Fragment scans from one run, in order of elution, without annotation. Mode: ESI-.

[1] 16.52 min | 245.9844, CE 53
<mz_values>61.9883</mz_values>
<intensity_values>1.000</intensity_values>

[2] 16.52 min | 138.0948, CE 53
<mz_values>51.1397 51.8934 72.3224 74.7741 78.3829 84.8961 91.9913</mz_values>
<intensity_values>0.191 0.185 0.232 0.231 0.283 0.258 1.000</intensity_values>

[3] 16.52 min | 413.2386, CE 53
<mz_values>69.8912 138.0951 183.1145 333.1458</mz_values>
<intensity_values>0.202 1.000 0.311 0.232</intensity_values>

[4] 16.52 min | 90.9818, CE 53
<mz_values>56.4466 65.6010 76.4511</mz_values>
<intensity_values>0.771 1.000 0.790</intensity_values>

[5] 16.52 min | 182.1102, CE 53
<mz_values>50.2831 71.3820 91.1778 111.2858 137.0908</mz_values>
<intensity_values>0.487 0.525 0.612 0.578 1.000</intensity_values>

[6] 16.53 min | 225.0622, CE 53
<mz_values>56.3156 68.7123 76.3895 91.6805 91.9895</mz_values>
<intensity_values>0.205 0.216 0.201 0.244 1.000</intensity_values>

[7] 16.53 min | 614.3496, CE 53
<mz_values>61.9884 72.9313 91.9912 180.8730 211.8465 214.2246 236.0978 248.9288</mz_values>
<intensity_values>1.000 0.057 0.233 0.068 0.066 0.063 0.061 0.061</intensity_values>

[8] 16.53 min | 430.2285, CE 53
<mz_values>61.9884 91.9894 291.9189 311.0458</mz_values>
<intensity_values>1.000 0.405 0.117 0.120</intensity_values>

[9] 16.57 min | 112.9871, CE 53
<mz_values>68.9958 112.9872</mz_values>
<intensity_values>1.000 0.031</intensity_values>

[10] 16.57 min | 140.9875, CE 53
<mz_values>50.9252 60.4095 76.2906 107.5704 107.8273 131.2754</mz_values>
<intensity_values>0.604 0.830 1.000 0.929 0.886 0.858</intensity_values>

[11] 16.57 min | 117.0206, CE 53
<mz_values>59.0437 60.5714 73.0298 84.3953 86.7616 98.8533 113.6198</mz_values>
<intensity_values>0.162 0.168 1.000 0.170 0.185 0.198 0.200</intensity_values>

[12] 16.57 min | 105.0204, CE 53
<mz_values>53.4059 54.1317 59.0138 59.0316 63.9713 65.1464 88.1868 94.8000 96.5503</mz_values>
<intensity_values>0.135 0.172 1.000 0.146 0.138 0.127 0.189 0.169 0.161</intensity_values>

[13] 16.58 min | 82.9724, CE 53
<mz_values>56.6717 56.9779 70.6552 72.1261</mz_values>
<intensity_values>0.741 1.000 0.890 0.820</intensity_values>

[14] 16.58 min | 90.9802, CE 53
<mz_values>52.9397 66.7353</mz_values>
<intensity_values>1.000 0.893</intensity_values>

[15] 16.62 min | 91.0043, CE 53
<mz_values>52.7979 68.8453</mz_values>
<intensity_values>1.000 0.943</intensity_values>

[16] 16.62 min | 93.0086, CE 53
<mz_values>57.4619 63.2266 65.0143 93.0103</mz_values>
<intensity_values>0.524 0.479 0.591 1.000</intensity_values>

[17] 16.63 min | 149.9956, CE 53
<mz_values>50.2034 51.1955 53.9582 57.9690 66.6670 67.2402 108.2120 111.2085 117.3042</mz_values>
<intensity_values>0.776 0.726 0.699 0.787 0.718 1.000 0.881 0.904 0.951</intensity_values>

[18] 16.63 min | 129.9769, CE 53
<mz_values>61.9883 95.4864 111.1620</mz_values>
<intensity_values>1.000 0.031 0.033</intensity_values>

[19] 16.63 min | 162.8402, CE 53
<mz_values>61.9885 72.0347 162.8409</mz_values>
<intensity_values>1.000 0.431 0.877</intensity_values>

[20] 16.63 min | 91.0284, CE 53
<mz_values>53.9543 55.0652 60.9971 76.9886</mz_values>
<intensity_values>0.767 0.828 0.799 1.000</intensity_values>

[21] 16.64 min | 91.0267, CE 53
<mz_values>54.9174 62.0635 64.9180 67.0118 71.0111 74.8938 76.0343 85.0964</mz_values>
<intensity_values>0.836 0.936 0.940 0.983 0.906 0.911 0.932 1.000</intensity_values>

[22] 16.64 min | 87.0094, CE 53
<mz_values>75.6040 81.4699 85.3798 87.0099</mz_values>
<intensity_values>0.807 0.894 0.925 1.000</intensity_values>

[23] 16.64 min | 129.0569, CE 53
<mz_values>56.0484 68.0188 84.9436 91.9925</mz_values>
<intensity_values>0.159 0.193 1.000 0.245</intensity_values>

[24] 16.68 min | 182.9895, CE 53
<mz_values>68.9958 112.9871</mz_values>
<intensity_values>1.000 0.241</intensity_values>

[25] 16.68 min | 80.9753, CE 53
<mz_values>64.3638 72.8015 72.9666 77.0244</mz_values>
<intensity_values>0.732 0.806 1.000 0.895</intensity_values>

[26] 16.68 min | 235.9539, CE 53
<mz_values>61.9883 69.3933 72.4575 114.0653 154.5634 155.5855 176.6360 220.6238</mz_values>
<intensity_values>1.000 0.034 0.039 0.052 0.034 0.034 0.036 0.041</intensity_values>

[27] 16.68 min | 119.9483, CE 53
<mz_values>61.9884 86.0578 91.9906 94.7495</mz_values>
<intensity_values>1.000 0.052 0.090 0.052</intensity_values>

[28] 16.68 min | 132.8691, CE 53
<mz_values>52.8759 59.7330 64.2895 68.9960 73.7463 76.3240 90.6823 101.4456 102.5176 132.8693</mz_values>
<intensity_values>0.093 0.105 0.103 0.487 0.116 0.093 0.097 0.106 0.108 1.000</intensity_values>

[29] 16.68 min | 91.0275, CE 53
<mz_values>57.2682 59.3724 66.3961 76.6590 89.3217</mz_values>
<intensity_values>0.771 0.910 0.827 0.900 1.000</intensity_values>

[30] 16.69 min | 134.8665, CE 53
<mz_values>65.0147 66.0097 89.0250 90.8934 91.9925 92.0260 134.8666</mz_values>
<intensity_values>0.390 0.132 0.385 0.110 0.121 1.000 0.861</intensity_values>

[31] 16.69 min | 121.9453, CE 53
<mz_values>60.7961 61.9884 71.7610 73.1817 73.1901 83.1519 102.3993 110.3284 110.3371</mz_values>
<intensity_values>0.137 1.000 0.142 0.130 0.131 0.242 0.144 0.151 0.150</intensity_values>

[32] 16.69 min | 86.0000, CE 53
<mz_values>51.9254 58.9097 60.4018 65.3214 74.6074 75.4521 79.7360 84.3637 86.0002</mz_values>
<intensity_values>0.176 0.229 0.194 0.236 0.218 0.227 0.208 0.229 1.000</intensity_values>

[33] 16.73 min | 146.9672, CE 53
<mz_values>61.9883</mz_values>
<intensity_values>1.000</intensity_values>

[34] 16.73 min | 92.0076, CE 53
<mz_values>51.9142 84.8533</mz_values>
<intensity_values>0.842 1.000</intensity_values>

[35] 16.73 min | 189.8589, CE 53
<mz_values>61.9883 143.8665 161.8770 189.8595</mz_values>
<intensity_values>1.000 0.626 0.377 0.054</intensity_values>

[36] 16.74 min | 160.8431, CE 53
<mz_values>58.9240 91.9893 112.8437 160.8436</mz_values>
<intensity_values>0.040 0.087 0.051 1.000</intensity_values>

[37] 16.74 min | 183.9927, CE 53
<mz_values>57.9756 68.9958 69.9993 91.9895 112.9870 113.9904 137.9077 156.8675</mz_values>
<intensity_values>0.100 1.000 0.513 0.138 0.119 0.230 0.087 0.081</intensity_values>

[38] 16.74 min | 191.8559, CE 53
<mz_values>61.9883 76.8734 89.8816 91.9926 145.8636 163.8739</mz_values>
<intensity_values>1.000 0.113 0.097 0.135 0.314 0.267</intensity_values>

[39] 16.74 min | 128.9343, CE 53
<mz_values>62.4582 62.4826 64.3962 69.5470 69.8654 82.9830 84.9439 86.7033 91.9916 106.5830</mz_values>
<intensity_values>0.198 0.204 0.213 0.205 0.255 0.211 1.000 0.219 0.287 0.210</intensity_values>

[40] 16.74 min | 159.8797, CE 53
<mz_values>59.9145 61.9883 91.9902 141.8695 159.8799</mz_values>
<intensity_values>0.120 1.000 0.203 0.486 0.285</intensity_values>

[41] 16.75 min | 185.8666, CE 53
<mz_values>61.9884 91.9914 120.9144 139.8742 157.8848</mz_values>
<intensity_values>1.000 0.259 0.212 0.850 0.347</intensity_values>

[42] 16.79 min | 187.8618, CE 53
<mz_values>61.9884 141.8694 159.8801 187.8626</mz_values>
<intensity_values>1.000 0.631 0.460 0.071</intensity_values>

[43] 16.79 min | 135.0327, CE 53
<mz_values>58.0418 65.0145 66.0100 89.0255 91.9908 92.0264 135.0324</mz_values>
<intensity_values>0.080 0.441 0.218 0.260 0.145 1.000 0.611</intensity_values>

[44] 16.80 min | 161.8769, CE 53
<mz_values>53.0386 62.1688 76.6832 79.9425 80.1475 97.2270 143.8666</mz_values>
<intensity_values>0.629 0.530 0.577 0.557 0.574 0.553 1.000</intensity_values>

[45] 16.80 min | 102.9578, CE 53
<mz_values>51.2718 52.5445 63.4054 70.8373</mz_values>
<intensity_values>0.763 0.907 0.992 1.000</intensity_values>

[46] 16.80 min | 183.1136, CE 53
<mz_values>68.9958 112.9871</mz_values>
<intensity_values>1.000 0.264</intensity_values>

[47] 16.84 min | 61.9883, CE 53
<mz_values>61.9884</mz_values>
<intensity_values>1.000</intensity_values>

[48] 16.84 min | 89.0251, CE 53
<mz_values>54.2055 71.0141 89.0252</mz_values>
<intensity_values>0.027 0.028 1.000</intensity_values>

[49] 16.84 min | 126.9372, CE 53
<mz_values>50.3807 64.1899 82.9466 97.3679 108.9096</mz_values>
<intensity_values>0.102 0.111 1.000 0.124 0.120</intensity_values>

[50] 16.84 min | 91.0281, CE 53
<mz_values>52.0404 54.0041 55.9752 61.9385 63.0050 66.0342 69.9666 71.0646 71.9912 73.8848 80.0475 80.0677</mz_values>
<intensity_values>0.800 0.997 0.885 0.806 0.884 0.799 1.000 0.735 0.869 0.823 0.924 0.848</intensity_values>

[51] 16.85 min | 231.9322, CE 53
<mz_values>56.9293 61.9883 98.9219 99.9272</mz_values>
<intensity_values>0.130 1.000 0.150 0.403</intensity_values>

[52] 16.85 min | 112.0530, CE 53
<mz_values>50.7712 51.5367 52.2915 55.8178 59.3829 94.6393 101.3720 112.0532</mz_values>
<intensity_values>0.209 0.240 0.178 0.228 0.234 0.242 0.230 1.000</intensity_values>

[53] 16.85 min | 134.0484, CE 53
<mz_values>85.3119 89.9666 107.0378 134.0488</mz_values>
<intensity_values>0.222 0.235 0.267 1.000</intensity_values>

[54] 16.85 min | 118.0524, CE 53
<mz_values>54.1613 74.0253 86.6759 86.7041 91.9920 99.1890 103.7917</mz_values>
<intensity_values>0.572 0.733 0.709 0.715 1.000 0.728 0.768</intensity_values>

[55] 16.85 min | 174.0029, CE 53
<mz_values>51.9658 61.9883 65.0587 91.9922</mz_values>
<intensity_values>0.069 1.000 0.093 0.199</intensity_values>

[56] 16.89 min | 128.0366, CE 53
<mz_values>51.4467 54.2325 55.7274 72.0593 91.9906 120.3574 128.0369</mz_values>
<intensity_values>0.045 0.048 0.045 0.051 0.102 0.054 1.000</intensity_values>

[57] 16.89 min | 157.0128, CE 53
<mz_values>55.8001 63.7335 79.6941 89.0252 108.0436</mz_values>
<intensity_values>0.410 0.508 0.460 1.000 0.469</intensity_values>

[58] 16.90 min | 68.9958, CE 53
<mz_values>61.7230</mz_values>
<intensity_values>1.000</intensity_values>

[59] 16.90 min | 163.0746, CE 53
<mz_values>61.9884 91.9881 91.9932 100.0575</mz_values>
<intensity_values>1.000 0.285 0.412 0.292</intensity_values>

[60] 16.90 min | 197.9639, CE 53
<mz_values>51.3679 61.9883 90.5000 92.8679</mz_values>
<intensity_values>0.106 1.000 0.126 0.151</intensity_values>

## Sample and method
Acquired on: Thermo Q Exactive Orbitrap
Sample: run type: blank
Project: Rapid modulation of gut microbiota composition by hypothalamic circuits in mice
